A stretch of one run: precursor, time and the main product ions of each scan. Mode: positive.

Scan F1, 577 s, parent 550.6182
mz[82.9134]=19.2
mz[109.0743]=16.3
mz[123.0147]=14.8
mz[123.0571]=14.5
mz[137.0307]=19.5
mz[153.0303]=19.5
mz[169.0289]=19.2
mz[181.0668]=16.0
mz[205.1028]=16.3
mz[279.1449]=17.1
mz[287.1041]=15.1
mz[298.3354]=100.0
mz[299.3374]=15.1
mz[323.1378]=28.8
mz[441.2375]=15.7
mz[466.9713]=21.5
mz[468.2370]=14.8
mz[507.0971]=15.7

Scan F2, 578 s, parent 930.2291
mz[107.9395]=8.3
mz[181.0638]=8.7
mz[189.0311]=6.5
mz[226.9300]=6.9
mz[233.0598]=7.2
mz[281.0345]=8.6
mz[295.1377]=11.6
mz[309.1229]=6.5
mz[311.1363]=13.2
mz[356.0680]=11.4
mz[371.0918]=9.1
mz[373.0895]=12.2
mz[374.0886]=11.0
mz[608.8967]=8.2
mz[640.1075]=6.8
mz[914.5334]=7.6
mz[919.8222]=7.1
mz[930.2289]=100.0

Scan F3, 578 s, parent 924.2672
mz[207.0150]=38.0
mz[233.9214]=34.9
mz[262.0555]=35.7
mz[268.9821]=41.1
mz[281.0336]=42.6
mz[283.0190]=34.1
mz[284.9955]=34.1
mz[299.0480]=79.8
mz[302.1637]=38.0
mz[325.1780]=34.9
mz[357.0599]=34.9
mz[359.0207]=54.2
mz[365.2074]=37.2
mz[371.0945]=100.0
mz[372.0949]=40.3
mz[429.0845]=43.4
mz[432.0962]=36.4
mz[809.6593]=41.1

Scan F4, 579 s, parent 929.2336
mz[219.0753]=3.9
mz[223.0478]=6.0
mz[267.9791]=4.4
mz[281.0367]=3.9
mz[343.0077]=3.9
mz[355.0617]=8.2
mz[356.0625]=10.5
mz[358.0576]=4.0
mz[371.0868]=7.3
mz[372.0934]=6.9
mz[373.0938]=5.3
mz[446.1117]=6.0
mz[447.1085]=4.6
mz[448.1128]=6.0
mz[699.0005]=4.2
mz[925.2727]=7.1
mz[926.2556]=4.2
mz[929.2275]=100.0

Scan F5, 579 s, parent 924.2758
mz[207.0183]=19.9
mz[223.0504]=27.7
mz[266.9793]=39.0
mz[281.0449]=25.0
mz[284.9943]=24.7
mz[299.0456]=29.5
mz[355.0592]=100.0
mz[356.0556]=51.8
mz[357.0666]=17.9
mz[359.0197]=32.2
mz[371.0940]=80.7
mz[372.0941]=58.3
mz[425.1949]=17.6
mz[429.0768]=33.9
mz[431.0876]=23.8
mz[445.1124]=32.7
mz[446.1080]=16.7
mz[924.2860]=17.3

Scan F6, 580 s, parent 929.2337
mz[149.0212]=5.1
mz[191.0068]=5.3
mz[207.0142]=12.4
mz[267.0642]=5.7
mz[282.0413]=6.0
mz[285.9968]=6.5
mz[342.0252]=7.6
mz[355.0517]=7.5
mz[356.0709]=5.7
mz[357.0657]=5.3
mz[360.0215]=5.6
mz[371.0933]=25.6
mz[372.0953]=19.2
mz[430.0864]=13.6
mz[503.0991]=6.5
mz[890.9786]=6.8
mz[926.1742]=4.9
mz[929.2266]=100.0

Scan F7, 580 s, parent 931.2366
mz[184.8762]=10.4
mz[209.0592]=11.0
mz[223.0518]=9.3
mz[269.1262]=12.0
mz[271.1213]=9.1
mz[273.0582]=9.3
mz[316.9847]=8.7
mz[325.1522]=16.4
mz[355.0700]=8.3
mz[385.2522]=10.2
mz[412.9520]=8.7
mz[448.1129]=8.9
mz[460.1918]=9.8
mz[543.3612]=9.1
mz[598.3275]=8.5
mz[929.2274]=100.0
mz[929.5592]=12.9
mz[931.2263]=95.5

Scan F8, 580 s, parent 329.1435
mz[90.9479]=41.5
mz[94.0102]=13.1
mz[122.0430]=11.3
mz[122.0806]=11.0
mz[180.0526]=10.7
mz[183.0482]=13.1
mz[184.8709]=12.5
mz[197.1110]=10.4
mz[241.1519]=14.6
mz[255.1048]=33.5
mz[267.1418]=14.9
mz[270.7886]=11.3
mz[272.1108]=14.0
mz[326.3502]=20.7
mz[327.1253]=40.6
mz[327.2034]=25.0
mz[327.3271]=12.8
mz[329.1467]=100.0

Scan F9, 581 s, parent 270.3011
mz[97.0713]=6.2
mz[99.0483]=5.2
mz[123.0237]=4.9
mz[123.0577]=4.8
mz[124.0206]=4.8
mz[140.0184]=4.8
mz[142.9320]=4.8
mz[184.1847]=4.5
mz[186.2021]=5.2
mz[187.2083]=6.5
mz[193.0694]=4.8
mz[197.0634]=16.7
mz[227.8940]=5.8
mz[230.1257]=5.2
mz[233.0263]=10.6
mz[237.1013]=4.6
mz[245.1077]=5.7
mz[270.3018]=100.0

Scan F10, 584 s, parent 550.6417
mz[82.9134]=18.2
mz[109.0732]=26.6
mz[153.0379]=16.0
mz[195.0039]=15.4
mz[205.0433]=15.4
mz[219.0950]=18.8
mz[226.9400]=18.8
mz[235.1180]=19.7
mz[253.0936]=20.4
mz[293.1263]=16.0
mz[294.2232]=20.7
mz[295.1416]=21.0
mz[298.3382]=100.0
mz[339.1754]=20.4
mz[346.0250]=16.0
mz[488.1097]=14.7
mz[495.2095]=16.0
mz[548.2949]=27.6

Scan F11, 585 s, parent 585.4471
mz[80.9152]=8.8
mz[191.0130]=7.4
mz[198.9773]=7.1
mz[221.0614]=7.6
mz[249.0883]=13.0
mz[251.0731]=9.9
mz[251.1086]=6.9
mz[252.9485]=6.9
mz[265.1028]=8.6
mz[283.0346]=7.4
mz[298.9938]=7.3
mz[311.2863]=8.3
mz[467.2272]=8.3
mz[548.3698]=7.8
mz[583.2641]=18.9
mz[583.3155]=16.3
mz[583.3875]=13.7
mz[585.4476]=100.0

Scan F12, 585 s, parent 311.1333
mz[87.0704]=12.4
mz[111.0903]=12.4
mz[120.0642]=13.3
mz[123.0155]=16.2
mz[137.0333]=16.8
mz[153.1463]=14.5
mz[163.0528]=11.5
mz[175.0176]=14.5
mz[181.0648]=13.3
mz[195.0755]=19.2
mz[237.0971]=14.7
mz[253.1245]=16.8
mz[254.0585]=12.1
mz[294.2805]=24.2
mz[309.1196]=53.7
mz[309.1578]=39.2
mz[309.1852]=24.2
mz[311.1317]=100.0

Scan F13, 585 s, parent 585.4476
mz[123.0150]=12.0
mz[137.0343]=3.7
mz[173.0406]=4.0
mz[253.0937]=3.4
mz[263.1530]=4.3
mz[339.1194]=3.5
mz[366.7846]=3.9
mz[416.9068]=4.2
mz[453.2383]=4.6
mz[457.2441]=4.4
mz[508.3268]=3.5
mz[518.9033]=3.5
mz[525.2888]=4.7
mz[564.9050]=3.5
mz[582.2986]=5.0
mz[583.2921]=14.1
mz[583.3612]=7.5
mz[585.4474]=100.0

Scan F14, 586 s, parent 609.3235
mz[177.0876]=82.6
mz[207.1191]=62.7
mz[226.9270]=100.0
mz[232.8730]=61.3
mz[237.1106]=56.0
mz[256.0447]=60.0
mz[271.1032]=74.7
mz[273.1160]=54.7
mz[329.0603]=65.3
mz[359.1209]=60.0
mz[361.1981]=64.0
mz[431.1748]=61.3
mz[523.8354]=61.3
mz[552.9084]=73.3
mz[607.3024]=100.0
mz[607.3573]=62.7
mz[607.5099]=66.7
mz[607.6921]=81.3

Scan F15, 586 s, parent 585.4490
mz[80.9155]=20.6
mz[123.0119]=7.5
mz[193.1687]=8.1
mz[205.0246]=12.6
mz[209.0993]=7.5
mz[255.1145]=19.1
mz[299.0461]=9.2
mz[315.3353]=7.6
mz[325.1464]=9.0
mz[333.1534]=9.4
mz[343.8964]=9.0
mz[357.1507]=8.5
mz[416.8926]=9.2
mz[485.8139]=8.0
mz[541.3468]=8.1
mz[583.3094]=23.9
mz[583.5045]=9.2
mz[585.4501]=100.0

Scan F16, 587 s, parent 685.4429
mz[181.0619]=11.4
mz[195.0895]=7.9
mz[216.9048]=7.8
mz[295.0996]=10.0
mz[313.1224]=7.0
mz[327.1403]=8.9
mz[339.1767]=8.6
mz[349.1470]=10.4
mz[365.1857]=7.6
mz[373.1640]=10.0
mz[385.1652]=10.0
mz[417.1880]=7.9
mz[419.1805]=8.9
mz[509.3024]=8.6
mz[515.1854]=8.1
mz[682.4363]=8.4
mz[683.3309]=19.9
mz[685.4365]=100.0

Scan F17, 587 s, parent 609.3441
mz[158.9431]=10.9
mz[197.0602]=10.4
mz[216.9099]=19.5
mz[265.1001]=10.9
mz[305.1169]=9.5
mz[307.1405]=11.5
mz[311.1364]=22.6
mz[323.1267]=10.2
mz[324.1526]=10.9
mz[391.2885]=10.9
mz[393.1468]=11.3
mz[438.9356]=13.7
mz[550.3215]=10.4
mz[563.2076]=12.2
mz[592.9898]=10.2
mz[607.2626]=9.8
mz[607.3011]=16.4
mz[609.3379]=100.0

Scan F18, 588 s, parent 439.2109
mz[123.0167]=79.1
mz[137.0341]=35.5
mz[163.0569]=42.3
mz[177.0718]=25.2
mz[197.0616]=49.6
mz[208.0897]=30.3
mz[209.0567]=28.2
mz[226.9343]=23.1
mz[237.0940]=36.8
mz[253.1217]=24.8
mz[255.1038]=25.2
mz[265.0948]=26.1
mz[295.1417]=23.9
mz[309.1502]=31.2
mz[351.1744]=25.2
mz[373.1254]=22.7
mz[379.1861]=24.8
mz[437.2116]=100.0

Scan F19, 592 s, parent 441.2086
mz[123.0149]=54.3
mz[137.0326]=43.5
mz[177.0674]=29.3
mz[181.0647]=33.2
mz[183.0408]=37.9
mz[209.0610]=29.3
mz[210.0620]=34.9
mz[211.0771]=58.2
mz[237.0968]=27.6
mz[255.1089]=28.0
mz[275.0834]=24.1
mz[309.1490]=26.7
mz[313.1371]=24.1
mz[383.1559]=24.1
mz[438.4164]=23.7
mz[439.1900]=99.1
mz[439.2263]=100.0
mz[441.2029]=82.8

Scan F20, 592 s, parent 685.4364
mz[175.0165]=5.4
mz[195.0808]=5.6
mz[253.0916]=6.7
mz[279.0190]=4.6
mz[307.1561]=5.0
mz[327.1686]=5.1
mz[329.1532]=4.4
mz[397.1734]=4.5
mz[399.1573]=5.8
mz[499.2480]=5.4
mz[514.9787]=4.8
mz[604.9778]=5.3
mz[644.9629]=4.4
mz[682.3794]=5.2
mz[683.3622]=14.4
mz[683.4712]=9.7
mz[683.6167]=7.7
mz[685.4334]=100.0

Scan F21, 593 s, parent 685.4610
mz[137.0356]=52.9
mz[158.9425]=57.6
mz[175.9350]=67.0
mz[181.0295]=56.4
mz[200.9345]=50.6
mz[216.9116]=100.0
mz[253.1324]=60.0
mz[255.1109]=55.3
mz[261.0579]=50.6
mz[265.0298]=60.0
mz[295.1078]=48.2
mz[308.1092]=72.9
mz[352.9393]=63.5
mz[441.1718]=52.9
mz[627.4138]=61.2
mz[629.4052]=52.9
mz[682.3641]=60.0
mz[683.3058]=54.1

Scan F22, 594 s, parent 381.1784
mz[80.9169]=15.9
mz[123.0157]=16.1
mz[148.0310]=9.7
mz[179.0811]=16.6
mz[205.1427]=11.4
mz[235.1115]=9.0
mz[237.0995]=9.9
mz[243.9022]=9.0
mz[251.0777]=10.1
mz[253.0927]=9.7
mz[267.1082]=11.4
mz[285.1677]=9.5
mz[311.9700]=9.7
mz[323.1234]=14.0
mz[325.1671]=10.5
mz[379.2000]=38.3
mz[379.2405]=13.8
mz[381.1826]=100.0

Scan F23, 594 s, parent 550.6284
mz[149.1040]=0.8
mz[158.9438]=0.8
mz[158.9671]=0.9
mz[165.0719]=1.0
mz[226.9338]=1.0
mz[254.1366]=0.8
mz[296.3155]=1.8
mz[298.3347]=10.7
mz[299.3396]=1.0
mz[320.2209]=0.8
mz[323.1288]=1.2
mz[348.1406]=0.8
mz[357.8639]=1.0
mz[422.2786]=0.9
mz[447.3450]=0.8
mz[472.2949]=0.9
mz[548.6863]=1.3
mz[550.6274]=100.0

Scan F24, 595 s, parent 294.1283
mz[80.9161]=25.5
mz[82.9129]=16.6
mz[90.9458]=100.0
mz[123.0164]=50.7
mz[139.0101]=20.4
mz[140.8806]=14.0
mz[153.9533]=14.9
mz[158.9442]=67.2
mz[195.0788]=17.0
mz[217.1398]=14.9
mz[219.0341]=23.0
mz[221.1107]=20.4
mz[226.9310]=30.7
mz[227.0191]=33.6
mz[235.1066]=21.7
mz[236.1265]=14.5
mz[237.0873]=47.3
mz[238.0937]=17.0

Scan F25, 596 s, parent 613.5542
mz[123.0147]=15.6
mz[206.8807]=9.3
mz[249.0959]=9.9
mz[293.1223]=13.3
mz[308.1815]=10.5
mz[353.1771]=9.9
mz[369.1350]=10.8
mz[403.1432]=14.3
mz[413.1713]=9.7
mz[447.2056]=9.9
mz[460.9538]=9.7
mz[511.2895]=10.1
mz[548.4657]=10.1
mz[610.3355]=24.9
mz[611.2677]=20.5
mz[611.3237]=33.5
mz[611.5357]=11.0
mz[613.5491]=100.0

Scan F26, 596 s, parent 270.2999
mz[102.0989]=4.1
mz[123.0163]=4.5
mz[139.0478]=4.0
mz[141.1008]=4.3
mz[155.9958]=3.3
mz[159.9482]=4.1
mz[163.0491]=4.6
mz[182.0636]=3.1
mz[183.0892]=3.1
mz[186.2039]=3.3
mz[190.0794]=3.7
mz[197.0804]=5.9
mz[198.1037]=3.5
mz[203.0059]=6.4
mz[212.9982]=4.9
mz[224.0820]=3.6
mz[225.0153]=4.3
mz[270.3031]=100.0

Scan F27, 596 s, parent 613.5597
mz[80.9167]=20.5
mz[107.9438]=11.7
mz[158.9368]=11.7
mz[190.8910]=12.8
mz[206.8781]=13.3
mz[216.9082]=21.9
mz[226.9893]=11.7
mz[237.0982]=18.7
mz[269.1428]=18.9
mz[270.8543]=12.3
mz[365.1603]=12.0
mz[368.0539]=12.8
mz[374.8812]=12.3
mz[445.9450]=11.7
mz[530.9841]=16.0
mz[610.3378]=26.4
mz[611.3183]=27.5
mz[613.5552]=100.0

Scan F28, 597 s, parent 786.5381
mz[122.0700]=29.3
mz[123.0738]=12.7
mz[124.0612]=100.0
mz[205.0259]=12.7
mz[267.1102]=12.1
mz[337.1176]=10.9
mz[352.1200]=9.8
mz[415.0116]=9.8
mz[436.9573]=9.8
mz[466.1341]=9.6
mz[495.2673]=17.0
mz[551.3200]=14.1
mz[607.3849]=14.6
mz[663.4537]=15.4
mz[664.4686]=27.9
mz[783.6566]=9.8
mz[784.1729]=12.5
mz[784.4297]=12.3

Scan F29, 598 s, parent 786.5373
mz[96.8937]=7.6
mz[122.0717]=52.8
mz[123.0170]=10.6
mz[123.0736]=13.4
mz[124.0617]=100.0
mz[125.0647]=17.7
mz[218.9055]=12.4
mz[237.0930]=7.4
mz[270.9935]=8.3
mz[280.1302]=9.9
mz[295.1059]=8.0
mz[443.2521]=8.6
mz[451.2854]=8.0
mz[469.1973]=8.1
mz[495.2637]=9.4
mz[663.4531]=31.2
mz[664.4620]=21.2
mz[784.1797]=9.0

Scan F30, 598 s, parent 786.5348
mz[122.0716]=83.4
mz[123.0782]=7.2
mz[124.0620]=100.0
mz[125.0653]=15.5
mz[181.0768]=7.5
mz[251.0307]=8.0
mz[267.1049]=6.6
mz[327.0649]=8.6
mz[369.1813]=7.1
mz[384.1414]=6.8
mz[440.1977]=8.8
mz[495.2528]=10.9
mz[551.3314]=7.3
mz[607.3864]=17.8
mz[663.4589]=48.7
mz[664.4566]=36.4
mz[783.4211]=6.9
mz[783.6203]=8.4

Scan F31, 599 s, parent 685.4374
mz[685.4370]=100.0

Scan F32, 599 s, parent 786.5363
mz[122.0714]=61.5
mz[124.0619]=100.0
mz[125.0678]=7.3
mz[159.0177]=3.6
mz[191.0105]=4.3
mz[226.9354]=3.8
mz[383.1343]=4.7
mz[439.2038]=4.9
mz[441.1981]=3.8
mz[495.2574]=6.7
mz[496.2670]=5.6
mz[551.3195]=12.4
mz[552.3251]=7.0
mz[607.3840]=6.8
mz[608.4045]=6.1
mz[663.4540]=24.2
mz[664.4509]=12.9
mz[665.4931]=3.6

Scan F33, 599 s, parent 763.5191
mz[99.0633]=10.7
mz[101.0420]=100.0
mz[102.0462]=20.7
mz[102.0978]=17.0
mz[107.9448]=8.3
mz[146.9862]=12.6
mz[153.1158]=7.8
mz[160.9924]=7.8
mz[289.0929]=8.3
mz[294.1701]=8.5
mz[313.1495]=7.4
mz[344.1661]=7.4
mz[519.0266]=7.6
mz[563.9948]=8.3
mz[604.3449]=7.8
mz[686.6862]=8.9
mz[761.3875]=8.3
mz[761.6025]=7.8

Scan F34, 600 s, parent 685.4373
mz[685.3455]=0.6
mz[685.4377]=100.0

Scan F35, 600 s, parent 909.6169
mz[124.0143]=2.3
mz[124.0618]=46.5
mz[125.0585]=3.6
mz[131.9172]=2.7
mz[132.9984]=2.6
mz[165.0898]=2.5
mz[243.9220]=2.9
mz[247.1537]=100.0
mz[248.1591]=14.6
mz[249.1565]=6.6
mz[250.1686]=3.9
mz[251.0781]=3.1
mz[259.1427]=2.2
mz[267.0281]=3.5
mz[495.2519]=2.4
mz[685.4332]=7.5
mz[686.4412]=9.8
mz[687.4635]=2.5

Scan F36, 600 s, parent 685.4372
mz[685.4373]=100.0

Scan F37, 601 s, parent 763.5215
mz[100.0777]=9.2
mz[101.0434]=100.0
mz[102.1014]=24.0
mz[103.0664]=8.3
mz[123.0170]=12.8
mz[217.0277]=9.8
mz[237.0473]=10.2
mz[238.9854]=8.6
mz[250.8842]=8.3
mz[269.8614]=8.3
mz[285.0687]=8.4
mz[311.0940]=10.2
mz[335.1361]=8.4
mz[343.1637]=10.4
mz[363.1761]=10.0
mz[427.2111]=10.2
mz[540.8936]=8.4
mz[721.8741]=8.8

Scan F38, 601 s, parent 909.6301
mz[124.0623]=84.7
mz[223.0798]=4.7
mz[246.2292]=7.3
mz[247.1525]=100.0
mz[248.1516]=16.1
mz[252.0569]=4.7
mz[271.0389]=4.7
mz[367.2064]=4.7
mz[373.9458]=4.7
mz[388.8435]=6.6
mz[454.0889]=4.8
mz[537.2867]=5.1
mz[611.6539]=5.1
mz[685.4253]=19.0
mz[686.4376]=11.0
mz[743.4156]=5.1
mz[906.6249]=6.3
mz[907.9148]=5.7

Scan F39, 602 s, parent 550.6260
mz[121.0377]=1.2
mz[195.0790]=1.5
mz[212.9949]=1.3
mz[232.8792]=1.1
mz[233.0957]=1.0
mz[259.1966]=1.3
mz[270.0001]=1.0
mz[287.1114]=1.2
mz[295.0045]=1.3
mz[298.3347]=13.1
mz[299.3378]=5.7
mz[307.1790]=1.1
mz[323.1369]=1.4
mz[363.1246]=1.1
mz[371.0923]=1.2
mz[481.2361]=1.4
mz[548.3533]=2.9
mz[550.6273]=100.0

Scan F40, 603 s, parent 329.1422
mz[90.9471]=21.0
mz[101.0428]=9.7
mz[109.0728]=9.0
mz[123.0138]=10.4
mz[137.0331]=21.5
mz[139.0934]=9.5
mz[158.9408]=21.7
mz[176.9942]=8.3
mz[180.0846]=10.9
mz[183.0419]=28.2
mz[197.0602]=14.6
mz[203.0867]=8.5
mz[255.1075]=9.7
mz[256.1068]=14.8
mz[259.0338]=8.3
mz[299.0885]=9.0
mz[327.1294]=29.3
mz[329.1471]=100.0

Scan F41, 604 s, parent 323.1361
mz[80.9167]=15.9
mz[82.9137]=8.3
mz[123.0568]=8.7
mz[154.1044]=7.8
mz[162.0715]=7.9
mz[177.0742]=7.6
mz[181.0627]=9.4
mz[191.0025]=7.8
mz[191.0477]=10.5
mz[209.0617]=9.5
mz[235.1164]=9.5
mz[263.1472]=14.6
mz[263.1937]=8.6
mz[265.0833]=12.1
mz[321.1245]=7.9
mz[321.1567]=35.8
mz[321.1862]=10.2
mz[323.1378]=100.0

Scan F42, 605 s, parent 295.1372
mz[80.9151]=13.5
mz[90.9494]=93.4
mz[91.9571]=11.3
mz[107.9416]=19.7
mz[123.0144]=18.7
mz[158.9425]=55.3
mz[159.9436]=9.6
mz[169.0405]=14.7
mz[223.0770]=33.2
mz[226.9352]=62.6
mz[235.0517]=12.0
mz[235.1128]=21.6
mz[237.0918]=57.8
mz[237.1259]=16.7
mz[239.0652]=11.1
mz[264.1090]=10.1
mz[293.1214]=27.3
mz[295.1404]=100.0

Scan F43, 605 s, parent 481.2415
mz[80.9173]=30.2
mz[90.9481]=15.4
mz[124.0208]=18.4
mz[179.0854]=20.6
mz[181.0640]=14.0
mz[191.0088]=18.6
mz[216.9073]=36.8
mz[251.1098]=13.7
mz[255.1134]=13.7
mz[277.1277]=17.4
mz[305.1205]=15.9
mz[396.2308]=13.0
mz[416.9733]=15.7
mz[418.2313]=13.5
mz[436.9751]=13.5
mz[478.3539]=20.6
mz[479.2570]=46.3
mz[481.2411]=100.0

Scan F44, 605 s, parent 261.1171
mz[90.9488]=5.0
mz[104.9645]=3.5
mz[106.9430]=4.7
mz[123.0162]=5.8
mz[131.0623]=4.4
mz[134.9653]=5.3
mz[134.9812]=7.0
mz[147.0551]=5.1
mz[156.0733]=6.3
mz[175.0158]=3.9
mz[180.9639]=3.4
mz[191.0375]=4.2
mz[193.0615]=5.4
mz[195.0866]=5.7
mz[203.8903]=5.7
mz[220.1499]=6.7
mz[244.0407]=6.3
mz[261.1177]=100.0

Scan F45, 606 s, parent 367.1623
mz[80.9167]=20.5
mz[123.0175]=8.2
mz[135.0518]=12.3
mz[137.0331]=24.3
mz[177.0721]=10.6
mz[181.0631]=21.7
mz[198.9773]=9.7
mz[211.0777]=14.5
mz[235.1126]=11.6
mz[237.0945]=28.8
mz[241.0889]=10.0
mz[251.0764]=8.3
mz[293.1241]=9.6
mz[307.1948]=12.3
mz[309.1220]=9.9
mz[365.1456]=35.6
mz[365.1866]=51.8
mz[367.1677]=100.0

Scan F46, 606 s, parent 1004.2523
mz[158.9401]=15.2
mz[221.0743]=16.6
mz[251.1483]=15.2
mz[252.1162]=12.8
mz[268.1116]=16.6
mz[269.1332]=13.5
mz[341.1451]=21.1
mz[357.1194]=16.6
mz[358.2855]=13.5
mz[373.0893]=16.3
mz[445.2134]=13.8
mz[505.9465]=15.9
mz[525.2955]=16.6
mz[615.2538]=15.9
mz[765.5129]=13.8
mz[955.0911]=13.1
mz[965.3023]=13.8
mz[1004.2487]=100.0

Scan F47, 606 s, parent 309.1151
mz[80.9165]=11.0
mz[84.9336]=14.2
mz[111.0893]=11.6
mz[123.0933]=11.6
mz[137.0345]=19.3
mz[149.0755]=15.4
mz[181.0652]=24.9
mz[189.0323]=12.5
mz[219.1168]=17.5
mz[239.0753]=12.5
mz[251.1103]=17.5
mz[253.1390]=16.9
mz[264.1216]=11.9
mz[292.1508]=11.6
mz[307.1082]=14.8
mz[307.1414]=52.0
mz[307.1758]=44.2
mz[309.1174]=100.0

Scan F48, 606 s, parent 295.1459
mz[78.9469]=18.9
mz[90.9479]=100.0
mz[91.9530]=21.4
mz[107.9386]=18.9
mz[124.0129]=21.9
mz[137.0294]=33.0
mz[149.1084]=20.9
mz[158.9435]=66.0
mz[179.0443]=35.0
mz[207.0844]=35.0
mz[208.0844]=20.4
mz[220.0950]=27.7
mz[226.9352]=66.0
mz[237.0959]=94.2
mz[252.9571]=19.4
mz[276.0729]=28.1
mz[293.1310]=34.0
mz[293.1636]=45.2

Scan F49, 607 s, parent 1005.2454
mz[123.0146]=8.5
mz[214.9305]=8.5
mz[226.9271]=12.0
mz[268.9928]=12.4
mz[289.0981]=9.9
mz[326.9533]=15.1
mz[349.1571]=9.9
mz[358.0546]=8.3
mz[383.2193]=9.5
mz[445.1158]=10.4
mz[451.2291]=8.3
mz[574.7458]=9.3
mz[836.0862]=8.3
mz[988.9056]=9.3
mz[1003.1787]=14.3
mz[1003.2557]=100.0
mz[1003.6565]=10.1
mz[1005.2514]=91.3

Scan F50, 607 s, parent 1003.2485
mz[155.0921]=12.5
mz[158.9437]=8.8
mz[200.0600]=9.0
mz[206.0747]=9.7
mz[226.9371]=8.7
mz[255.1162]=8.8
mz[263.0486]=9.0
mz[281.0389]=13.4
mz[285.0013]=16.4
mz[287.1440]=9.9
mz[341.1436]=11.2
mz[355.0579]=14.1
mz[371.0886]=10.1
mz[372.0936]=26.0
mz[445.1119]=20.2
mz[446.1198]=11.0
mz[509.0653]=9.2
mz[1003.2532]=100.0

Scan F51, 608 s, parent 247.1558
mz[80.9158]=2.5
mz[124.0620]=100.0
mz[125.0630]=10.0
mz[148.0653]=5.1
mz[206.1236]=3.1
mz[247.1525]=13.8

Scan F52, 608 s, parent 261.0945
mz[147.0553]=63.3
mz[161.0711]=53.3
mz[162.0799]=80.0
mz[163.0513]=46.7
mz[164.0807]=50.0
mz[165.0718]=46.7
mz[185.0602]=50.0
mz[197.1354]=53.3
mz[203.0268]=75.0
mz[203.0484]=100.0
mz[204.0641]=61.7
mz[205.0632]=36.7
mz[215.0812]=50.0
mz[220.9529]=58.4
mz[228.1326]=45.0
mz[245.0709]=78.3

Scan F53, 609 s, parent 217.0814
mz[80.9174]=100.0
mz[82.9138]=9.3
mz[90.9480]=36.1
mz[134.0465]=4.5
mz[148.9089]=11.9
mz[149.0620]=3.9
mz[200.0928]=6.0

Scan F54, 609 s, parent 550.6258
mz[90.9508]=1.1
mz[98.8918]=1.0
mz[155.0505]=1.0
mz[233.1383]=1.0
mz[237.1248]=1.0
mz[239.0869]=0.9
mz[297.3286]=1.3
mz[298.3349]=12.8
mz[299.3429]=2.0
mz[358.2206]=0.8
mz[383.1598]=1.0
mz[405.2327]=1.1
mz[415.1259]=1.2
mz[481.2393]=1.0
mz[483.2198]=1.8
mz[489.2844]=0.9
mz[547.2896]=1.9
mz[550.6270]=100.0

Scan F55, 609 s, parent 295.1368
mz[87.0152]=9.4
mz[90.9461]=56.3
mz[91.9520]=8.5
mz[111.0189]=12.9
mz[123.0165]=20.2
mz[158.9452]=36.7
mz[165.0621]=8.1
mz[171.0206]=7.7
mz[180.0537]=9.0
mz[195.0523]=9.8
mz[195.0802]=18.1
mz[226.9369]=27.1
mz[235.1173]=7.5
mz[237.0930]=33.8
mz[293.1288]=16.9
mz[293.1602]=12.5
mz[293.1982]=15.8
mz[295.1386]=100.0

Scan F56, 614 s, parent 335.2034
mz[107.9388]=26.9
mz[111.0899]=41.3
mz[123.0178]=28.8
mz[175.0943]=32.8
mz[177.0674]=19.9
mz[181.0625]=39.3
mz[206.8828]=19.4
mz[209.0598]=40.8
mz[219.0071]=21.4
mz[267.1108]=24.9
mz[274.9145]=19.4
mz[275.1136]=33.3
mz[277.1277]=41.3
mz[279.1458]=64.2
mz[287.1144]=22.4
mz[289.1867]=19.9
mz[333.1494]=57.7
mz[335.2054]=100.0

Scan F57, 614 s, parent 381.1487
mz[123.0164]=68.9
mz[158.9441]=19.3
mz[179.0880]=24.2
mz[191.0583]=18.2
mz[195.0795]=20.8
mz[207.0835]=17.8
mz[209.0623]=59.9
mz[227.0108]=26.1
mz[233.1341]=19.3
mz[245.0999]=22.0
mz[265.0939]=34.1
mz[267.1015]=29.2
mz[311.1325]=43.6
mz[319.1426]=35.2
mz[321.1212]=18.2
mz[321.1588]=31.4
mz[379.1642]=100.0
mz[379.2047]=43.9

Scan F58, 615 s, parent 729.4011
mz[80.9188]=8.6
mz[184.9594]=5.9
mz[209.0686]=5.8
mz[221.1012]=7.7
mz[284.2455]=5.9
mz[341.1443]=7.1
mz[381.1219]=6.5
mz[441.2088]=10.6
mz[447.1359]=7.6
mz[549.1781]=7.1
mz[671.5429]=7.6
mz[685.4360]=100.0
mz[686.4438]=71.8
mz[687.4401]=8.1
mz[688.4372]=8.3
mz[726.4830]=7.6
mz[727.3762]=6.4
mz[727.4612]=6.1

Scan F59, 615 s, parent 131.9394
mz[86.0652]=9.1
mz[87.0131]=4.6
mz[97.9730]=4.0
mz[103.9273]=12.9
mz[104.9574]=3.2
mz[121.9415]=100.0
mz[122.9368]=3.2
mz[122.9520]=4.8
mz[131.9375]=90.9

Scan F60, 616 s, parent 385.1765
mz[80.9168]=43.2
mz[90.9470]=20.5
mz[135.0548]=23.9
mz[179.0486]=27.6
mz[179.0790]=14.9
mz[181.0623]=13.4
mz[197.0597]=18.3
mz[203.0101]=17.8
mz[211.0759]=13.7
mz[216.9051]=17.1
mz[237.0968]=16.3
mz[253.0853]=14.9
mz[255.1094]=19.0
mz[283.0781]=14.1
mz[383.1913]=44.1
mz[383.2325]=16.6
mz[383.2707]=46.6
mz[385.1800]=100.0

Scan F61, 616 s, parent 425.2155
mz[82.9141]=22.2
mz[123.0175]=33.4
mz[137.0286]=20.3
mz[177.0679]=50.5
mz[179.0837]=20.3
mz[181.0626]=39.3
mz[191.0138]=20.3
mz[195.0852]=21.7
mz[227.0128]=16.3
mz[235.1181]=30.7
mz[237.0976]=25.4
mz[251.1109]=16.3
mz[253.0962]=21.7
mz[255.0916]=21.7
mz[295.1343]=36.9
mz[386.9396]=19.5
mz[423.1914]=80.5
mz[425.2091]=100.0

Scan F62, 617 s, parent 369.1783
mz[80.9171]=16.6
mz[82.9783]=12.5
mz[96.8912]=12.0
mz[123.0158]=25.4
mz[137.0352]=17.1
mz[165.0340]=9.8
mz[179.0484]=10.3
mz[181.0640]=10.8
mz[183.0431]=30.3
mz[195.0746]=8.0
mz[232.9481]=9.3
mz[237.0920]=8.8
mz[238.0933]=9.8
mz[253.0994]=7.8
mz[309.1327]=9.1
mz[367.1634]=29.8
mz[367.2011]=34.5
mz[369.1801]=100.0

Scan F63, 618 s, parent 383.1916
mz[123.0166]=52.9
mz[137.0332]=18.8
mz[179.0422]=21.4
mz[181.0680]=26.6
mz[191.0078]=17.9
mz[193.0634]=28.9
mz[209.0621]=17.5
mz[210.0647]=15.9
mz[216.9069]=24.7
mz[217.0247]=27.6
mz[223.0873]=20.8
mz[251.1074]=16.2
mz[253.9571]=17.5
mz[307.1462]=28.9
mz[310.1175]=20.1
mz[315.1826]=38.0
mz[381.1465]=36.4
mz[381.1827]=100.0

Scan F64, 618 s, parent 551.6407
mz[80.9175]=50.0
mz[90.9505]=24.7
mz[181.0650]=35.9
mz[220.1672]=26.8
mz[251.1087]=26.3
mz[253.1283]=24.7
mz[298.3385]=100.0
mz[299.3357]=35.9
mz[393.1544]=31.3
mz[397.1945]=25.3
mz[415.2386]=26.3
mz[425.2102]=29.3
mz[548.4782]=25.3
mz[548.6132]=32.8
mz[549.2640]=66.2
mz[549.3365]=46.0
mz[549.3813]=40.4
mz[549.6351]=37.9

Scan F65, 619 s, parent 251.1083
mz[80.9164]=16.6
mz[82.9805]=9.3
mz[101.0301]=7.5
mz[107.9394]=9.5
mz[123.0143]=7.9
mz[123.9145]=7.0
mz[124.0934]=7.5
mz[125.0642]=7.2
mz[136.0812]=7.5
mz[163.0869]=7.7
mz[165.0725]=7.9
mz[166.9681]=6.8
mz[173.1074]=7.3
mz[182.9404]=6.8
mz[191.0822]=8.1
mz[195.0792]=12.8
mz[212.9737]=7.7
mz[251.1094]=100.0

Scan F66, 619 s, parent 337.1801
mz[89.9417]=25.5
mz[95.0549]=43.6
mz[97.0345]=47.9
mz[109.0732]=23.9
mz[114.0636]=23.4
mz[123.0154]=36.2
mz[142.9130]=24.5
mz[162.8846]=23.4
mz[181.0576]=26.6
mz[246.9830]=22.3
mz[269.0652]=24.5
mz[277.1245]=53.2
mz[281.1293]=64.4
mz[296.2911]=30.8
mz[321.3064]=71.8
mz[335.1387]=26.1
mz[335.1729]=100.0
mz[335.2065]=94.2

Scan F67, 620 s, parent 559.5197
mz[80.9146]=27.5
mz[81.0404]=9.6
mz[137.0347]=9.4
mz[140.9489]=12.9
mz[158.9444]=29.4
mz[215.0466]=17.7
mz[216.9070]=15.3
mz[226.9353]=39.0
mz[256.1128]=9.6
mz[315.1381]=14.7
mz[345.1932]=9.4
mz[405.3294]=10.8
mz[443.2568]=9.2
mz[556.2791]=18.6
mz[557.2925]=47.6
mz[557.4156]=16.1
mz[557.4815]=15.1
mz[559.5135]=100.0

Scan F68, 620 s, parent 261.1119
mz[90.9427]=3.8
mz[97.0465]=5.0
mz[104.9691]=5.1
mz[107.9383]=4.8
mz[113.0287]=5.5
mz[150.0329]=4.1
mz[158.9809]=4.5
mz[161.0405]=3.5
mz[175.0138]=3.7
mz[203.0099]=2.7
mz[203.0731]=3.8
mz[203.9620]=5.5
mz[261.1156]=100.0

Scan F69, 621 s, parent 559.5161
mz[80.9166]=16.6
mz[107.9434]=12.8
mz[158.9441]=11.1
mz[168.9640]=8.7
mz[198.9768]=8.7
mz[216.9064]=9.2
mz[218.9034]=7.7
mz[237.1018]=13.4
mz[269.1277]=15.4
mz[279.1405]=7.7
mz[306.2030]=7.2
mz[311.1400]=6.8
mz[374.1050]=11.6
mz[401.8544]=6.8
mz[492.9541]=7.2
mz[557.3054]=12.3
mz[557.4821]=11.3
mz[559.5193]=100.0

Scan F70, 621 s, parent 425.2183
mz[90.9475]=88.6
mz[123.0163]=89.5
mz[124.9986]=43.1
mz[137.0326]=47.2
mz[164.0587]=57.7
mz[167.0448]=43.1
mz[181.0634]=50.4
mz[237.1433]=40.7
mz[247.1251]=39.0
mz[279.1495]=47.2
mz[295.1519]=39.8
mz[339.1750]=42.3
mz[349.1429]=41.5
mz[350.0024]=42.3
mz[371.2127]=43.9
mz[386.9689]=58.6
mz[422.9608]=41.5
mz[423.2059]=100.0

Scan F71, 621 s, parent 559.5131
mz[80.9142]=4.2
mz[132.9699]=5.1
mz[181.0664]=6.8
mz[183.0421]=5.9
mz[191.0916]=4.8
mz[209.0597]=5.2
mz[216.9029]=5.9
mz[235.1109]=4.7
mz[255.1021]=4.7
mz[259.1226]=4.8
mz[281.1324]=4.9
mz[294.9776]=4.9
mz[347.1777]=4.4
mz[358.0884]=4.1
mz[431.2526]=4.1
mz[556.2778]=5.8
mz[557.2841]=15.8
mz[559.5149]=100.0

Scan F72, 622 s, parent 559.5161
mz[80.9202]=3.3
mz[90.9470]=3.6
mz[107.9388]=3.6
mz[122.0381]=3.4
mz[158.9442]=4.7
mz[175.0169]=7.6
mz[176.0282]=3.4
mz[179.0490]=3.2
mz[209.0701]=3.4
mz[217.9122]=3.2
mz[309.1533]=3.5
mz[365.2000]=3.3
mz[425.1168]=3.5
mz[475.1941]=3.4
mz[557.2940]=9.0
mz[557.3391]=3.5
mz[557.4952]=3.8
mz[559.5151]=100.0

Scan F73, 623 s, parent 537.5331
mz[123.0167]=17.5
mz[133.9990]=23.0
mz[179.0502]=14.7
mz[183.0158]=17.8
mz[207.0835]=14.7
mz[221.0958]=20.6
mz[226.9398]=17.5
mz[251.1129]=19.0
mz[281.2850]=48.5
mz[282.2719]=100.0
mz[283.2681]=28.8
mz[299.2922]=16.0
mz[300.3037]=18.4
mz[301.1150]=15.6
mz[353.1911]=18.4
mz[535.2272]=35.0
mz[535.3391]=23.0
mz[537.5336]=80.4

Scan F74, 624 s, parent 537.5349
mz[123.0153]=19.4
mz[158.9403]=13.2
mz[166.0341]=10.0
mz[191.0162]=16.7
mz[196.0819]=14.1
mz[227.0122]=16.9
mz[227.9860]=10.3
mz[281.2809]=28.6
mz[282.2673]=100.0
mz[283.2625]=10.3
mz[284.2848]=13.0
mz[284.3141]=12.4
mz[299.2910]=25.9
mz[303.9726]=10.5
mz[351.1327]=10.3
mz[535.2500]=34.0
mz[535.3065]=13.0
mz[537.5304]=39.7

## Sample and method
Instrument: maXis
Study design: Evaluation of a fecal sampling kit by LC-MS, comparing swab storage solutions of 95% versus 100% ethanol. Kit components (swabs, solutions) and solvents were run as blanks alongside human fecal swab samples.
This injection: run type: blank
Project: 20200205 FecalKit LCMS Evaluation
Keywords: fecal, swabs
